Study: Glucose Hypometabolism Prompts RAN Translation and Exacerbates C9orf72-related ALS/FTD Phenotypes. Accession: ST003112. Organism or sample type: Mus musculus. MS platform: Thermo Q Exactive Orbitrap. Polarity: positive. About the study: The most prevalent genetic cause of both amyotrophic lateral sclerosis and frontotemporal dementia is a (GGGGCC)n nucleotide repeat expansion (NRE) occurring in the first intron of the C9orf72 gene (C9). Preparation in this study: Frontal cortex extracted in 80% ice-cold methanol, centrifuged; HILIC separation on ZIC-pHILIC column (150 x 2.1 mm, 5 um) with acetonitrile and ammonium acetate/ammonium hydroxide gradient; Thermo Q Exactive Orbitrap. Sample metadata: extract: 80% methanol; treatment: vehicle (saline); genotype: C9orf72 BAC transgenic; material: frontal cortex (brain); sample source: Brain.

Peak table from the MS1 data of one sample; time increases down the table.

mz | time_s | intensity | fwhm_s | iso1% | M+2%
213.094 | 751 | 3.7e4 | 81 | - | -
116.052 | 751 | 3.2e4 | 17 | - | -
163.139 | 751 | 3.0e4 | 13 | - | -
540.832 | 751 | 2.6e4 | 17 | - | -
400.899 | 751 | 2.5e4 | 8 | - | -
573.818 | 751 | 2.4e4 | 14 | - | -
133.075 | 751 | 2.4e4 | 10 | - | -
373.910 | 751 | 2.4e4 | 22 | - | -
654.767 | 751 | 2.2e4 | 13 | - | -
263.027 | 751 | 2.1e4 | 30 | - | -
98.984 | 751 | 2.0e4 | 9 | - | -
459.901 | 751 | 1.7e4 | 8 | - | -
121.076 | 751 | 1.5e4 | 10 | - | -
353.919 | 752 | 8.4e4 | 22 | - | -
116.010 | 752 | 3.6e4 | 14 | - | -
230.139 | 752 | 3.3e4 | 257 | - | -
531.862 | 752 | 3.2e4 | 13 | - | -
477.911 | 752 | 1.4e4 | 9 | - | -
278.062 | 754 | 8.6e4 | 17 | - | -
191.066 | 754 | 7.5e4 | 13 | - | -
416.871 | 754 | 4.6e4 | 21 | - | -
260.052 | 754 | 3.9e4 | 14 | - | -
256.927 | 754 | 3.1e4 | 16 | - | -
279.004 | 754 | 2.4e4 | 43 | - | -
414.895 | 754 | 2.3e4 | 10 | - | -
316.960 | 754 | 2.3e4 | 26 | - | -
537.164 | 754 | 2.2e4 | 324 | - | -
145.049 | 754 | 2.2e4 | 10 | - | -
578.772 | 754 | 2.2e4 | 17 | - | -
218.942 | 754 | 2.0e4 | 9 | - | -
129.146 | 754 | 2.0e4 | 300 | - | -
196.960 | 754 | 1.9e4 | 6 | - | -
120.966 | 754 | 1.6e4 | 6 | - | -
243.026 | 755 | 2.1e5 | 14 | 7 | -
291.129 | 755 | 1.3e5 | 10 | - | -
263.052 | 755 | 2.4e4 | 10 | - | -
430.860 | 755 | 1.9e4 | 17 | - | -
536.817 | 755 | 1.8e4 | 13 | - | -
276.107 | 755 | 1.5e4 | 10 | - | -
514.835 | 755 | 1.5e4 | 9 | - | -
